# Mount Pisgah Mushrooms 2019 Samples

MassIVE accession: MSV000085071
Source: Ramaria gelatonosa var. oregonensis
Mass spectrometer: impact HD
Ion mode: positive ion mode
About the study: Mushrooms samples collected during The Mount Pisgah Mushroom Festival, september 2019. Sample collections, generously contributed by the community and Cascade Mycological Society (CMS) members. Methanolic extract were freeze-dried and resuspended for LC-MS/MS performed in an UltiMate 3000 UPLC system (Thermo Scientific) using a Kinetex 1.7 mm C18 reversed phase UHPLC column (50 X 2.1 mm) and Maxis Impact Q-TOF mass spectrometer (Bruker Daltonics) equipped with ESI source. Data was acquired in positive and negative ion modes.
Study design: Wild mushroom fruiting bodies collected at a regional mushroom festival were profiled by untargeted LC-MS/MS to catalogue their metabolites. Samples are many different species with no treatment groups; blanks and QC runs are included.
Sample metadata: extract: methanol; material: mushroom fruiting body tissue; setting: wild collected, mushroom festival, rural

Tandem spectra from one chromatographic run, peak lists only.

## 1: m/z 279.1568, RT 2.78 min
mz,intensity
70.0328,129
86.0657,249
95.0291,54
103.0262,119
105.0426,80
110.0440,149
111.0174,99
117.0435,69
118.0442,50
120.0548,999
121.0568,80
129.0777,48
135.0328,59
143.0597,48
145.0787,58
155.0479,65
157.0781,51
159.0708,47
163.0190,127
169.0803,62
173.0600,89
191.0806,48
215.0991,50
217.0903,89
230.0669,67
241.1452,59
261.1017,56
261.1432,67

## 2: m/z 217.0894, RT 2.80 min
mz,intensity
83.0188,400
87.0140,32
88.9934,31
99.0159,103
101.0318,150
111.0170,632
113.0330,216
127.0504,169
129.0293,39
137.0363,60
155.0479,999
156.0517,55
173.0602,431
174.0645,37
217.0899,86

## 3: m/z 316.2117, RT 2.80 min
mz,intensity
86.0665,999
87.0696,37
130.0396,31
132.0556,73
132.0771,372
142.0629,42
144.0574,51
146.0365,51
157.1114,537
158.1146,39
159.0697,158
170.0383,45
185.1089,95
188.0511,128
200.1093,127
203.1207,187
254.1607,61
314.1848,203

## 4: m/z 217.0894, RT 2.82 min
mz,intensity
83.0187,409
99.0155,62
101.0316,174
111.0171,707
112.0203,37
113.0328,212
127.0501,154
129.0304,49
137.0350,49
155.0476,999
156.0509,42
173.0598,376
217.0890,64

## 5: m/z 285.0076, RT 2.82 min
mz,intensity
65.0060,36
92.0203,723
93.0236,32
108.0171,999
109.0208,42
110.0331,47
129.9915,104
131.9889,34
155.9891,753
156.9923,41

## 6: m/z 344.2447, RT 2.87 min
mz,intensity
70.0332,42
72.0488,237
86.0665,999
87.0696,43
132.0772,86
183.1286,44
185.1451,480
186.1482,41
199.1617,53
213.1425,46
231.1537,72
245.1707,87

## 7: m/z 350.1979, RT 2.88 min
mz,intensity
86.0663,939
87.0695,54
103.0260,34
110.0440,46
116.0444,41
120.0549,889
121.0579,81
149.0359,33
157.1112,999
158.1142,68
166.0647,560
167.0672,51
185.1088,89
191.0986,87
237.1078,147
279.1568,31

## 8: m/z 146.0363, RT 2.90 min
mz,intensity
65.0062,34
89.0095,32
90.0164,59
91.0248,999
92.0283,82
117.0310,701
118.0385,774
119.0421,81

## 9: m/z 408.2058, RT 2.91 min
mz,intensity
70.0326,36
84.0138,88
86.0663,439
102.0266,165
110.0443,44
120.0548,999
121.0582,86
129.0764,47
132.0765,81
136.0512,145
143.0939,38
165.0812,83
166.0647,276
167.0688,44
173.1077,75
180.0809,52
186.0714,102
188.0509,66
197.1089,95
204.0830,50
215.1213,372
216.1252,48
231.0962,336
232.0982,50
243.1185,89
249.1089,181
277.1046,195
279.1569,40

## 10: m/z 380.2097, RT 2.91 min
mz,intensity
86.0669,221
101.0429,74
120.0549,999
121.0581,83
142.0986,38
158.0733,45
160.0907,32
166.0656,36
176.0870,69
187.1248,349
221.1114,270
233.1476,82
265.1400,77

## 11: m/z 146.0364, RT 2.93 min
mz,intensity
65.0056,39
90.0166,70
91.0248,999
92.0279,70
117.0309,679
118.0384,746
119.0419,79

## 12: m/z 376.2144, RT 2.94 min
mz,intensity
70.0328,468
72.0483,41
86.0665,403
102.0268,45
110.0430,45
116.0440,69
120.0547,584
121.0582,43
132.0035,43
136.0499,38
146.0949,91
158.0945,109
166.0643,62
183.1290,999
184.1331,86
188.0506,69
197.1096,93
201.1048,76
211.1264,125
215.1220,80
217.1166,198
218.1212,35
233.1461,68
257.1346,66
263.1248,417
264.1284,76
279.1566,131
376.2147,54

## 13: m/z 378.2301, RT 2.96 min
mz,intensity
70.0331,79
72.0488,211
86.0663,952
87.0701,45
120.0549,405
121.0586,35
136.0515,32
166.0648,146
176.0872,69
183.1296,43
185.1451,999
186.1483,98
213.1416,113
229.1380,50
263.1248,31
279.1578,111

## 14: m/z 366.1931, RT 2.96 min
mz,intensity
86.0662,67
103.0261,41
120.0549,999
121.0581,82
132.0770,151
152.0847,45
162.0693,100
173.1077,95
201.1057,36
207.0949,158
219.1161,141

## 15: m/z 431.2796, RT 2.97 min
mz,intensity
70.0329,119
72.0489,152
86.0664,578
116.0447,195
120.0547,215
129.0773,66
132.0765,113
143.0943,81
146.0941,229
159.0664,63
159.0905,451
169.1117,197
173.1080,999
174.1111,96
183.0940,84
185.1447,130
187.0879,158
187.1242,250
197.1091,102
200.1139,67
201.1050,417
215.1217,106
217.1349,63
219.1172,83
229.1382,86
231.1549,73
247.1494,65
263.1242,64

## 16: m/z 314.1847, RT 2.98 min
mz,intensity
70.0328,36
226.1641,33
236.1490,44
254.1605,999
255.1640,138
296.1735,121
314.1850,790

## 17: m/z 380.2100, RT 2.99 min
mz,intensity
86.0666,133
120.0548,999
121.0587,85
132.0772,63
136.0518,54
159.0705,38
176.0866,311
177.0896,47
185.1450,52
186.0716,53
187.1246,46
221.1114,134
233.1355,86

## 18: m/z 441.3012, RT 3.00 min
mz,intensity
70.0331,96
86.0663,248
116.0443,179
120.0547,999
121.0583,99
134.0201,88
146.0945,66
165.0812,125
166.0648,178
169.1121,77
180.0007,71
183.1294,287
185.1451,272
186.0715,110
192.0020,82
197.1095,90
199.1612,101
211.1266,207
213.1423,183
229.1388,205
231.0965,218
234.0154,187
236.0125,76
249.1084,261
262.0126,184
276.1210,76
308.0209,77
439.2110,93

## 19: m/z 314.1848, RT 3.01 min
mz,intensity
70.0327,43
86.0666,46
236.1496,60
252.1810,240
254.1607,999
255.1632,120
270.1926,200
296.1731,92
314.1849,640

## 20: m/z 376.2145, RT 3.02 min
mz,intensity
70.0331,85
72.0488,74
86.0664,90
120.0548,999
121.0582,63
159.0689,41
166.0648,41
170.0384,34
183.0924,35
183.1288,48
185.1454,62
219.1319,124
229.1386,153
233.1488,34
263.1254,91
279.1567,95

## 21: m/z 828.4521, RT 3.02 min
mz,intensity
86.0663,519
116.0434,321
120.0544,366
169.0753,279
183.1290,622
200.0838,363
201.0681,393
201.1066,562
211.1267,751
218.0977,453
229.1373,483
242.1355,315
243.1194,358
246.1273,363
263.1248,493
268.1510,347
298.1633,319
314.1608,309
325.1748,396
326.1647,290
339.1935,524
383.1880,488
401.1992,418
428.2462,999
456.2787,954
515.2783,359
825.4457,280
826.4588,403

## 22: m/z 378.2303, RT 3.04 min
mz,intensity
70.0329,85
72.0488,286
86.0665,687
87.0696,47
120.0546,999
121.0587,67
166.0646,206
185.1449,692
186.1495,58
213.1418,79
219.1313,38
229.1384,189
265.1403,40
279.1566,95

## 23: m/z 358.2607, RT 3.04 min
mz,intensity
84.0504,40
86.0666,999
87.0695,67
120.0553,49
130.0611,39
132.0772,52
199.1618,505
200.1653,47
216.1046,43
227.1585,52
245.1710,123

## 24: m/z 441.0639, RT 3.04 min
mz,intensity
86.0666,287
88.0093,119
116.0438,133
120.0548,999
134.0202,285
136.0513,179
152.0034,213
164.0040,129
166.0648,191
169.1119,198
180.0007,271
183.1299,221
185.1451,308
192.0024,326
199.1621,124
207.9979,156
211.1269,145
213.1424,162
226.0337,119
234.0156,763
236.0126,236
244.0449,137
249.1080,170
262.0122,720
263.0152,124
264.0103,238
277.1046,132
308.0193,235

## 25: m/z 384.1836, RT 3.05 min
mz,intensity
86.0666,51
120.0547,999
121.0578,83
158.0702,34
166.0651,159
191.0985,150
237.1071,41
296.0427,49

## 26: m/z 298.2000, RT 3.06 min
mz,intensity
70.0328,275
136.0524,36
224.1479,161
266.1723,926
267.1750,120
298.2004,999

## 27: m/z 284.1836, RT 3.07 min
mz,intensity
82.0349,45
83.0186,121
91.0244,31
93.0410,45
95.0560,35
147.0930,39
206.1362,172
207.1199,34
224.1479,999
225.1351,99
225.1472,109
284.1830,144

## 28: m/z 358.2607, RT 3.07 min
mz,intensity
70.0326,73
72.0477,74
84.0505,89
86.0662,999
87.0695,56
98.0308,78
110.0427,72
116.0428,60
119.0596,49
120.0552,146
126.0310,60
129.0423,62
147.0923,58
197.0763,72
197.1093,60
198.1303,291
199.1340,69
199.1620,378
216.1059,48
225.0705,54
227.0861,58
243.0852,80
244.1394,249
245.1405,59
281.0811,90
299.0904,116
309.0762,58
327.0897,134

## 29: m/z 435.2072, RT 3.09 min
mz,intensity
86.0659,46
120.0550,83
146.0370,91
160.0541,48
172.0545,129
173.0534,30
173.1079,38
181.0553,39
183.0722,63
184.0550,110
186.0931,48
199.0679,390
200.0727,82
201.0834,104
227.0647,128
245.0768,999
246.0806,150
357.1713,75
385.1673,53
403.1782,63

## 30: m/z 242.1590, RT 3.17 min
mz,intensity
154.1361,42
182.1339,999
183.1373,105
242.1594,306

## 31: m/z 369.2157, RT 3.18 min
mz,intensity
84.0513,47
86.0660,90
107.0587,41
110.0443,58
112.0849,61
116.0451,40
120.0545,94
121.0759,34
124.0870,36
136.0505,49
147.0565,38
155.0598,50
157.0783,37
159.0935,37
161.0723,48
163.0558,33
166.0641,32
171.0927,33
181.1132,61
189.0689,32
201.1074,33
227.1236,89
228.1447,43
241.1047,50
246.1534,34
284.1518,41
367.1996,285
369.2161,999

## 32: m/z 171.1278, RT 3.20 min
mz,intensity
72.0124,999
83.0556,157
89.0413,156
171.1277,198

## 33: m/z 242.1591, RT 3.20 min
mz,intensity
70.0322,35
154.1378,31
182.1340,999
183.1372,112
242.1596,282

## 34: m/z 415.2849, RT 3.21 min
mz,intensity
72.0492,71
86.0661,200
127.0611,68
129.0776,83
130.0401,372
132.0561,171
143.0938,268
144.0569,131
144.0779,114
145.0533,68
146.0943,191
159.0695,999
160.0723,104
170.0393,428
171.0916,160
186.1081,300
187.0667,350
196.0929,59
198.1303,333
200.1103,112
213.1205,255
216.1419,159
231.1538,64
241.1172,360
257.1354,75
258.1458,653
259.1505,69
415.2807,201

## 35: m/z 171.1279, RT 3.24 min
mz,intensity
65.9325,140
72.0132,224
72.0490,106
79.0220,59
81.0399,72
83.0532,104
89.0082,75
89.0413,66
91.0256,150
105.0432,109
109.0773,50
115.0273,469
116.0342,116
127.0281,99
128.0376,999
129.0428,392
130.0518,125
131.0570,63
138.1062,52
141.0461,641
142.0535,178
143.0619,210
154.0547,57
155.0381,220
155.0631,119
156.0704,189
169.0572,48
171.1295,106

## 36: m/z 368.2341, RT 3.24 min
mz,intensity
126.0295,90
150.1051,64
156.1166,30
168.1178,34
196.1143,999
197.1161,95
350.2228,111
368.2347,406

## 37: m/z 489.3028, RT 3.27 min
mz,intensity
70.0331,292
86.0665,878
116.0450,167
120.0547,601
146.0941,332
157.1120,165
159.0701,155
171.0920,166
175.0973,142
180.0815,215
183.1292,999
185.1449,212
187.0885,186
197.1098,214
199.1626,349
200.1107,557
201.1091,186
211.1266,596
215.1223,388
227.1581,141
229.1377,364
233.1488,193
243.1188,305
245.1724,159
263.1253,492
279.1572,158
376.2136,155
487.3435,251

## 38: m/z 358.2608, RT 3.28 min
mz,intensity
70.0326,50
72.0487,128
86.0666,999
129.0779,84
130.0387,74
140.1188,66
144.0577,214
145.0620,55
146.0949,602
154.1366,55
156.0571,46
168.0600,109
180.0615,129
181.0651,45
182.1366,52
183.0916,96
185.1455,670
186.1488,64
196.0562,49
203.0653,44
213.1418,87
245.1715,84
282.1355,60
286.1664,108
297.0772,43
324.1476,89
342.1628,87
356.2645,71

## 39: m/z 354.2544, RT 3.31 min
mz,intensity
86.0666,56
112.0486,55
120.0542,41
138.1037,32
140.1192,46
146.0940,46
154.1365,78
182.1341,999
183.1376,107
211.1620,41
257.1709,57
352.1817,46
354.2545,759

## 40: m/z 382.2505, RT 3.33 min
mz,intensity
94.0362,31
140.0468,55
164.1218,184
182.1341,40
210.1311,999
211.1346,138
266.1610,40
364.2393,71
382.2509,409

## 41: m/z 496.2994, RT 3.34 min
mz,intensity
86.0665,84
104.0794,99
120.0550,85
124.9749,61
136.0514,66
138.0780,131
157.1106,32
166.0415,56
184.0533,999
185.0571,61
238.1640,42
266.1377,44
278.1724,53
361.1669,49
454.2746,36
478.2877,61
479.2449,38

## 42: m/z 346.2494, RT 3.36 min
mz,intensity
86.0663,44
95.0561,62
107.0581,49
121.0748,64
130.0966,44
131.0603,52
132.0404,69
138.1036,110
148.0892,41
149.0733,65
166.1010,460
167.1042,44
182.1350,57
184.1136,999
185.1166,70
186.0909,39
200.1097,177
201.1119,41
202.1248,206
226.1260,69
245.1011,53
264.2166,55
282.2301,58
292.2146,84
293.2020,46
310.2261,82
328.2396,86
330.1966,76

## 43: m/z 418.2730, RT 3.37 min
mz,intensity
86.0665,53
116.0448,42
120.0559,71
128.0458,31
132.0398,31
136.0515,109
142.0986,41
146.0947,31
156.1164,234
157.0544,32
186.0929,248
196.1152,91
198.1288,36
202.1256,104
210.1312,567
211.1336,71
214.1273,80
228.1432,999
229.1456,147
244.1397,47
256.1393,37
274.1516,456
275.1536,66
293.2009,59
354.2561,47
400.2619,69
416.2537,32

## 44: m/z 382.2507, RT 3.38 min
mz,intensity
86.0663,46
94.0361,54
105.0417,51
110.0418,59
120.0557,57
121.0390,53
135.0562,54
140.0478,52
150.1038,213
157.0785,46
159.0942,45
161.0739,166
165.0329,45
177.0681,55
187.0557,55
189.0734,86
192.1173,67
210.1315,985
211.1334,114
219.0845,48
254.1594,127
280.1561,46
296.0424,55
364.2741,51
380.2118,124
380.2305,119
380.2697,171
382.2505,999

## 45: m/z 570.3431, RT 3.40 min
mz,intensity
86.0662,186
104.0793,500
116.0430,79
120.0553,70
124.9747,52
184.0539,999
185.0563,80
185.1454,62
197.1101,48
201.1055,63
225.1065,230
226.1099,50
229.1387,86
243.1186,317
243.1547,117
244.1219,48
258.0959,555
259.0989,51
281.1277,51
311.1717,95
314.1981,56
342.1919,211
412.2022,65
452.2369,49
534.3149,63
550.2965,53
552.3272,95
568.3000,179

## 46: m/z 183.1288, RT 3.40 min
mz,intensity
67.0228,44
72.0496,999
73.0523,94
79.0257,78
91.0249,119
93.0408,112
95.0561,50
97.0738,49
98.9568,114
99.0155,49
105.0405,63
119.0602,108
121.0741,101
128.0383,58
129.0414,51
152.0339,76
165.0477,79
171.0106,48
175.0170,66

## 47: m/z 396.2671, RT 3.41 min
mz,intensity
87.0141,23
136.0515,78
138.1039,260
139.1074,24
196.1142,30
206.1364,135
207.1395,17
224.1478,474
225.1511,75
254.1609,14
264.1817,32
292.2162,32
310.2263,132
311.2292,28
362.2598,24
380.2712,80
381.2760,16
394.2566,16
396.2675,999

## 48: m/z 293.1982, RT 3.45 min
mz,intensity
79.0235,119
81.0029,95
81.0394,91
91.0249,94
93.0410,158
95.0205,362
95.0570,116
103.0265,91
105.0418,190
107.0216,107
107.0580,120
109.0743,127
113.0065,89
119.0590,112
120.0546,999
130.0405,108
131.0581,173
132.0571,116
133.0771,111
145.0783,172
149.0724,146
151.0890,455
159.0943,211
161.0761,89
163.0908,216
171.0590,97
222.1112,229
275.1873,92

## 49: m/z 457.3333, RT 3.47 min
mz,intensity
72.0489,159
84.0141,194
86.0664,451
102.0267,89
130.0250,504
146.0944,506
147.0535,237
147.0955,73
148.0374,57
171.1283,113
173.1075,52
184.0765,60
184.1138,54
185.1451,999
186.1483,117
199.1265,76
213.1425,538
214.1454,72
240.1804,62
245.1706,221
247.1322,55
255.1586,65
259.1890,54
265.1442,102
277.2022,108
283.1564,193
301.1678,93
455.2720,50

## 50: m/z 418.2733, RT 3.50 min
mz,intensity
86.0301,213
104.0428,43
106.0227,75
109.0745,32
132.0406,999
133.0437,69
155.0853,36
210.1316,206
211.1316,35
214.1254,33
228.1425,391
229.1461,49
232.1382,45
274.1517,126
286.1535,32
288.1701,32
293.2009,44
304.1635,33
400.2610,36
418.2701,40

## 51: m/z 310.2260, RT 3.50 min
mz,intensity
122.0344,32
136.0515,49
179.1102,74
192.1187,36
262.2022,100
290.1991,679
291.2029,124
292.2129,75
308.2107,999
